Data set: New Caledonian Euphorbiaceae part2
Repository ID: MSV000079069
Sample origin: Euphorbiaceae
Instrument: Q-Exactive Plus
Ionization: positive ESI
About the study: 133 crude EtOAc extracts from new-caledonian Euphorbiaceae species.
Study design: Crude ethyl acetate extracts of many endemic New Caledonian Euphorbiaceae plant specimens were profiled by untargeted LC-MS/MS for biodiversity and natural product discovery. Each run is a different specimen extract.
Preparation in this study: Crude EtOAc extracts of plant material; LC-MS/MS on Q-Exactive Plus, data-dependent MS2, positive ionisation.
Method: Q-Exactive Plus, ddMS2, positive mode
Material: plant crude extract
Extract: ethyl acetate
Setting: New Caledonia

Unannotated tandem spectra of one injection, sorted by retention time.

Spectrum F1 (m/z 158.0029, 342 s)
strong (>30%): 97.0080 106.9922 115.9643 117.9597 125.0026
medium (5-30%): 55.9351 74.9381 76.9335 78.9975 92.9485 102.0916 128.9508 133.9746 135.9701
weak (<5%): 94.9440 116.9605 135.9454

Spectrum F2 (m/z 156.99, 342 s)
strong (>30%): 74.9381 106.9923 115.9643 125.0027
medium (5-30%): 78.9976 92.9485 97.0080 133.9747

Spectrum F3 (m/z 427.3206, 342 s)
strong (>30%): 63.9191 69.0705 71.0497 81.0704 83.0861 93.0704 95.0859 99.0809 105.0701 107.0859 109.1015 119.0857 121.1014 123.1169 127.1117 133.1011 135.1169 145.1014 147.1169 149.1327 157.1011 159.1169 161.1323 171.1169 173.1327 185.1322 187.1114 215.1788 227.1788
medium (5-30%): 131.0851 169.1011 175.1119 175.1481 189.1275 199.1477 201.1641

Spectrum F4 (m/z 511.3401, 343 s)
strong (>30%): 451.2816 511.3402
medium (5-30%): 452.2852
weak (<5%): 339.1927 381.2401 493.3272

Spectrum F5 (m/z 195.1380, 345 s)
strong (>30%): 67.0548 79.0547 81.0340 81.0703 91.0546 93.0702 95.0859 107.0857 133.1012 135.1168
medium (5-30%): 55.0549 57.0342 69.0705 71.0497 83.0496 83.0860 85.0652 95.0496 97.0651 105.0701 107.0493 109.0649 109.1014 111.0808 117.0700 119.0859 121.0648 121.1011 131.0855 135.0805 149.1323 151.1116 159.1167 166.9950 177.1273 195.1377

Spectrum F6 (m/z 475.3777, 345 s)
strong (>30%): 67.0547 69.0704 81.0704 83.0859 93.0704 95.0859 105.0701 107.0858 109.1014 119.0855 121.1014 123.1173 127.1120 133.1014 135.1168 137.1322 145.1010 147.1169 149.1323 159.1168 161.1325 171.1166 173.1324 177.1275
medium (5-30%): 55.0550 79.0544 97.0652 97.1018 120.0807 131.0854 155.1426 157.1016 185.1320 187.1481 199.1477 439.3568

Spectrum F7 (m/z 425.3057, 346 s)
strong (>30%): 71.0499 81.0705 95.0861 107.0860 109.1016 127.1122 299.2009 339.2325
medium (5-30%): 69.0706 83.0861 93.0706 105.0702 119.0857 121.1015 123.0808 123.1172 125.0965 133.1014 135.1169 145.1012 147.1171 157.1018 159.1173 161.1329 171.1171 173.1328 183.1171 185.1327 187.1122 197.1331 285.1846 298.1917 315.0335 321.2211 407.2939 425.3055

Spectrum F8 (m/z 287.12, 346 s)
strong (>30%): 181.0499 182.0533
medium (5-30%): 131.0495 132.0528 183.0548

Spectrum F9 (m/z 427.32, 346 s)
strong (>30%): 63.9094 63.9132 69.0706 71.0499 81.0705 83.0862 93.0704 95.0861 105.0702 107.0861 109.1017 119.0860 121.1016 123.1173 127.1120 133.1015 135.1172 145.1015 147.1171 157.1014 159.1173 161.1328 171.1177 173.1324 175.1125 185.1327 187.1124 189.1281 409.3115
medium (5-30%): 67.0549 99.0810 149.1331 163.1122 199.1484 323.2384 427.3217

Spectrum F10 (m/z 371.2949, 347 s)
strong (>30%): 81.0705 93.0704 95.0860 97.1017 105.0703 107.0859 109.1015 119.0858 121.1015 123.1171 133.1013 135.1170 147.1170 149.1326 161.1326 163.1482 175.1483 189.1638
medium (5-30%): 55.0550 67.0549 99.0446 101.0601 145.1011 159.1168 173.1328 177.1277 177.1636 181.1226 193.1224 195.1381 207.1380 215.1793 229.1953 289.2162 301.2167 371.2953

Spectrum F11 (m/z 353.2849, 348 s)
strong (>30%): 81.0705 85.0654 95.0861 109.1016 213.1641 227.1797 353.2842
medium (5-30%): 67.0549 69.0707 93.0704 97.1017 105.0704 107.0860 119.0859 121.1016 123.1172 131.0857 133.1014 135.1169 145.1014 147.1171 157.1014 159.1171 161.1328 171.1170 173.1327 185.1328 199.1481 211.1485 225.1644 239.1796 241.1951 253.1956 268.2185 271.2057 335.2740

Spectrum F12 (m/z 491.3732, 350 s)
strong (>30%): 67.0549 69.0706 81.0706 93.0703 95.0860 105.0704 107.0859 109.1015 119.0859 121.1015 133.1013 135.1169 145.1013 147.1172 159.1174 161.1327 171.1167 173.1325 187.1486 337.2000 473.2850
medium (5-30%): 55.0549 79.0548 83.0497 83.0862 123.1173 131.0857 143.0855 157.1016 175.1120 175.1489 185.1311 188.1514 355.2059 377.2828 395.2931

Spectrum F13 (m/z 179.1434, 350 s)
strong (>30%): 67.0550 79.0549 81.0706 83.0498 91.0549 93.0705 95.0861 97.0654 105.0704 119.0859 179.1433
medium (5-30%): 55.0187 55.0551 64.0183 69.0706 81.0342 83.0862 95.0496 97.1016 99.0811 107.0860 109.0654 109.1017 111.0809 113.0966 121.1016 123.0807 133.1016 135.1172 161.1328
weak (<5%): 57.0342 71.0498 82.0738 85.0653 96.0894 155.9755

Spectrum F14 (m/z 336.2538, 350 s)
strong (>30%): 294.2432
medium (5-30%): 55.0551 60.0453 67.0550 69.0706 79.0550 81.0705 83.0862 91.0549 93.0705 95.0861 97.1018 105.0702 107.0860 109.1015 119.0860 121.1016 123.1174 133.1015 135.1174 140.1073 140.1438 147.1168 149.1326 161.1327 166.1231 194.1180 207.0993 211.1483 259.2060 276.2324 277.2141 295.2470 308.2578 318.2434 336.2516

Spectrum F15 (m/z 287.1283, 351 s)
strong (>30%): 91.0549 105.0705 115.0548 269.1178
medium (5-30%): 133.0651 153.0549 155.0705 167.0707 181.0500 182.0534 191.0708 209.0966 237.0914 241.1232 254.0943 270.1207
weak (<5%): 106.0739 117.0704 183.0668 238.0975

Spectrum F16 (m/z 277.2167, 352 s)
strong (>30%): 79.0549 81.0705 93.0704 95.0861 107.0860 121.1015 135.1171 235.1694
medium (5-30%): 55.0550 57.0707 64.0238 67.0550 69.0706 71.0863 83.0861 91.0549 97.1017 99.0810 105.0703 109.1016 119.0859 123.0810 131.0858 133.1013 147.1169 149.1328 151.1117 161.1327 163.1483 171.1167 175.1484 185.1319 221.1539 236.1724 277.2165
weak (<5%): 179.1433

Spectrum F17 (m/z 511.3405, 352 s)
strong (>30%): 451.2823
medium (5-30%): 64.0919 367.2249 452.2857 511.3424
weak (<5%): 381.2414 453.2611

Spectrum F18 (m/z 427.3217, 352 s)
strong (>30%): 69.0706 71.0499 81.0705 93.0706 95.0862 105.0704 107.0860 109.1017 119.0862 121.0652 121.1017 123.1174 127.1121 133.1014 135.1172 145.1015 147.1172 149.1328 159.1172 161.1329 171.1170 173.1332 187.1121 201.1280 215.1434 229.1594 241.1590 247.1696 259.1698 283.2053 329.2473 409.3103
medium (5-30%): 131.0858 163.1486 197.1334 199.1493

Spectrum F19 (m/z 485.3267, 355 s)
strong (>30%): 95.0860 107.0859 125.0963 191.1431 277.1795
medium (5-30%): 55.0549 67.0546 69.0705 71.0860 81.0704 83.0860 89.0602 93.0703 97.1016 105.0701 109.1013 111.0442 121.0649 121.1015 123.0807 123.1171 133.1014 135.0445 135.0804 135.1169 137.1327 145.1010 151.0756 159.1165 173.1328 187.1118 209.1542 275.1642 449.3060 467.3129 485.3222

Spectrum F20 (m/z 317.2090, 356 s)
strong (>30%): 64.0274 317.2094
medium (5-30%): 64.0237 74.0555 106.0872 271.1040
weak (<5%): 67.0544

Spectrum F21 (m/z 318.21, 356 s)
strong (>30%): 63.9158 318.2100
medium (5-30%): 52.9369 152.1321 230.1285

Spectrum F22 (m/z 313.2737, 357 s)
strong (>30%): 57.0342 57.0706 71.0862 85.1017 95.0860
medium (5-30%): 55.0550 67.0549 69.0706 81.0704 83.0861 89.0602 97.1016 109.1015 123.1170 313.2755
weak (<5%): 103.0759 257.2470

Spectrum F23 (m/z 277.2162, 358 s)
strong (>30%): 55.0550 67.0549 69.0706 79.0548 81.0340 81.0705 93.0704 95.0497 95.0860 105.0703 107.0859 109.1016 119.0858 121.1014 133.1014 277.2166
medium (5-30%): 57.0342 57.0707 63.9850 63.9888 71.0862 83.0498 83.0860 91.0546 97.1016 109.0652 123.1166 131.0856 135.1173 147.1168 149.1324 151.1119 161.1327 165.1275 171.1164 179.1430

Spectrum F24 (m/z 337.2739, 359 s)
strong (>30%): 55.0550 57.0343 57.0707 63.9625 67.0549 69.0705 81.0704 83.0861 95.0860 97.1016 109.1015
medium (5-30%): 71.0862 85.0653 93.0703 97.0655 105.0701 107.0859 109.0651 111.1172 119.0857 121.1013 123.0807 123.1170 125.0967 129.0550 133.1016 135.1171 137.0959 137.1324 141.0548 145.1009 147.1168 161.1329 171.1017 189.0062 319.2655

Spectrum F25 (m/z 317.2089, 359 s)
strong (>30%): 317.2092
medium (5-30%): 95.0856 149.0961 229.0291 305.2218 306.7056
weak (<5%): 64.9223

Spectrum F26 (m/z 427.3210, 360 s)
strong (>30%): 69.0706 71.0498 81.0704 93.0703 95.0860 107.0860 109.1015 119.0858 121.1014 123.1172 127.1119 133.1013 135.1169 145.1012 147.1169 157.1019 159.1170 161.1326 171.1170 173.1327 185.1323 187.1480 199.1486 323.2358 391.3035 409.3140
medium (5-30%): 83.0861 105.0704 111.0807 131.0858 149.1324 175.1483 197.1318 213.1635 305.2257 427.3213

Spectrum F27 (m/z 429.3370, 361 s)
strong (>30%): 71.0498 81.0705 93.0704 95.0860 105.0703 107.0859 109.1015 119.0858 121.1014 123.1171 127.1120 133.1014 135.1169 145.1012 147.1169 149.1326 159.1169 161.1326 173.1327 175.1481 203.1798 411.3257 429.3369
medium (5-30%): 64.0233 69.0706 99.0809 157.1012 171.1170 177.1276 185.1328 187.1485 189.1641 199.1484 201.1639 211.1488 393.3139

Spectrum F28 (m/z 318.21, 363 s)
strong (>30%): 95.0861 199.1337 318.2091
medium (5-30%): 56.0849 57.0706 60.0451 81.0704 93.0703 105.0709 107.0860 109.1013 257.1065

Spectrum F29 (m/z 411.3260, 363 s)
strong (>30%): 81.0704 95.0860 107.0859 109.1015 119.0858 121.1015 133.1015 145.1011 147.1168 159.1167 173.1326 351.1846
medium (5-30%): 69.0706 71.0498 93.0704 105.0703 111.0807 123.1173 127.1119 131.0856 135.1171 157.1013 161.1326 171.1169 175.1481 185.1323 187.1481 197.1325 199.1481 201.1637 211.1483 213.1637 215.1440 229.1586 333.1732 393.3195

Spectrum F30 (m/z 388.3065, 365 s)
strong (>30%): 55.0550 57.0343 57.0707 67.0551 69.0706 81.0705 83.0861 93.0705 95.0861 97.1017 107.0859 109.1015 121.1017 141.0550
medium (5-30%): 71.0861 79.0549 85.0654 91.0550 95.0495 97.0654 99.0447 105.0702 109.0652 111.0444 111.0809 119.0859 123.0806 123.1173 133.1014 135.0808 135.1170 137.0966 145.1012 147.1171 149.1329 155.1068

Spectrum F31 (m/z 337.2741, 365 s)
strong (>30%): 55.0550 57.0343 67.0550 69.0706 81.0705 83.0862 95.0861 97.1017 109.1016 189.0056
medium (5-30%): 57.0707 71.0861 85.0654 93.0704 97.0654 107.0861 109.0652 111.1172 119.0861 121.1015 123.0808 123.1172 125.0963 129.0551 133.1014 141.0551 147.1172 155.1067 171.1017 174.9899 185.0108 185.1173 243.2108 245.2263 296.2590 319.2645

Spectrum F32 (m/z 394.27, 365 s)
strong (>30%): 121.0263 138.0289 151.0367 205.1201
medium (5-30%): 98.0969 122.0297 139.0321 152.0400 206.1237 311.1174 352.2850
weak (<5%): 81.0703 95.0860 107.0861 109.1015 121.1015 182.1543 366.2998

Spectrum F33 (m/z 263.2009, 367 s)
strong (>30%): 67.0549 69.0706 81.0705 85.0290 93.0704 95.0861 107.0860 109.1016 111.1172 119.0859 121.1015 133.1014 135.1171 149.1325 163.1484 177.1639 227.1800 245.1903 263.2008
medium (5-30%): 55.0550 57.0707 79.0548 83.0862 105.0703 109.0653 123.1171 127.0757 135.0808 137.1327 147.1169 153.0911 161.1327 175.1486 201.1638 241.1304 245.2263

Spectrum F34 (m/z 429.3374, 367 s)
strong (>30%): 71.0499 81.0704 95.0860 107.0859 109.1016 119.0859 121.1015 123.1171 127.1119 133.1015 135.0808 135.1169 147.1171 159.1169 161.1328 173.1327 185.1328 201.1640 253.1951 271.2058 289.2162
medium (5-30%): 69.0706 93.0704 145.1012 161.0963 171.1166 187.1487 197.1329 203.1799 213.1642 229.1591 307.2415 309.2783 325.2523 393.3140 411.3254

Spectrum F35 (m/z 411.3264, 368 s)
strong (>30%): 69.0706 71.0498 81.0705 93.0704 95.0861 105.0703 107.0860 109.1016 119.0858 121.1015 127.1120 133.1013 145.1014 147.1171 157.1014 159.1169 161.1325 171.1168 173.1325 185.1327 187.1482 199.1484 201.1641 203.1795 211.1481 215.1797 325.2528 393.3161 411.3259
medium (5-30%): 123.1172 131.0857 135.1170 149.1328 183.1173 197.1326 221.1536

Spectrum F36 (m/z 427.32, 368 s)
strong (>30%): 57.0707 64.0219 69.0705 71.0498 81.0705 83.0861 93.0703 95.0860 105.0703 107.0859 109.1015 119.0858 121.1014 123.1171 127.1121 133.1015 135.1169 145.1013 147.1168 159.1169 161.1324 173.1322 185.1327 201.1639 309.2789 409.3082
medium (5-30%): 55.0549 67.0549 97.1017 149.1325 157.1008 171.1171 187.1475 199.1486 213.1638 269.1911

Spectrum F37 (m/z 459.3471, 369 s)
strong (>30%): 95.0860 107.0860 121.1015 167.1068
medium (5-30%): 55.0550 57.0707 65.0253 69.0706 81.0705 83.0861 93.0704 97.0651 97.1017 105.0703 108.0892 109.1017 119.0861 123.1173 131.0856 133.1014 135.1171 137.1326 145.1016 147.1170 149.0965 149.1325 157.1014 159.1168 161.1324 163.1483 165.0911 173.1327 185.1326 199.1481 257.1530 399.2888

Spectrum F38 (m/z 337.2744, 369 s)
strong (>30%): 55.0550 57.0343 67.0550 69.0706 81.0705 83.0861 95.0861 97.1017 107.0860 109.1016 121.1015 123.1171
medium (5-30%): 57.0707 71.0862 79.0550 85.0655 93.0703 97.0653 105.0702 109.0652 111.1171 119.0859 123.0808 125.0964 133.1013 135.1172 137.0960 137.1326 141.0546 147.1171 149.1327 155.1067 161.1327 171.1018 185.1175 245.2270

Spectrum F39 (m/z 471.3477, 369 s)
strong (>30%): 95.0861 107.0860 109.1016 149.0600 331.2271
medium (5-30%): 55.0551 67.0549 69.0706 81.0706 83.0863 93.0704 97.1019 105.0703 119.0859 121.0654 121.1015 123.0810 123.1171 133.1015 135.1169 137.1329 145.1012 147.0806 147.1169 149.1324 157.1014 159.1169 161.1330 171.1167 173.1326 175.1485 185.1328 187.1484 203.1069 332.2304 471.3446

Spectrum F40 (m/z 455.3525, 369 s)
strong (>30%): 55.0550 64.0662 69.0706 81.0704 83.0861 95.0860 97.1016 107.0859 109.1016 121.1014 149.0961 159.1168 175.1122 177.1276 281.1891 298.1924
medium (5-30%): 57.0706 93.0703 119.0857 123.0808 123.1171 131.0851 133.1013 135.0805 135.1170 145.1014 147.1169 157.1014 161.0963 163.1115 179.1067 203.1068 239.1433 280.1826 299.2005 437.3409
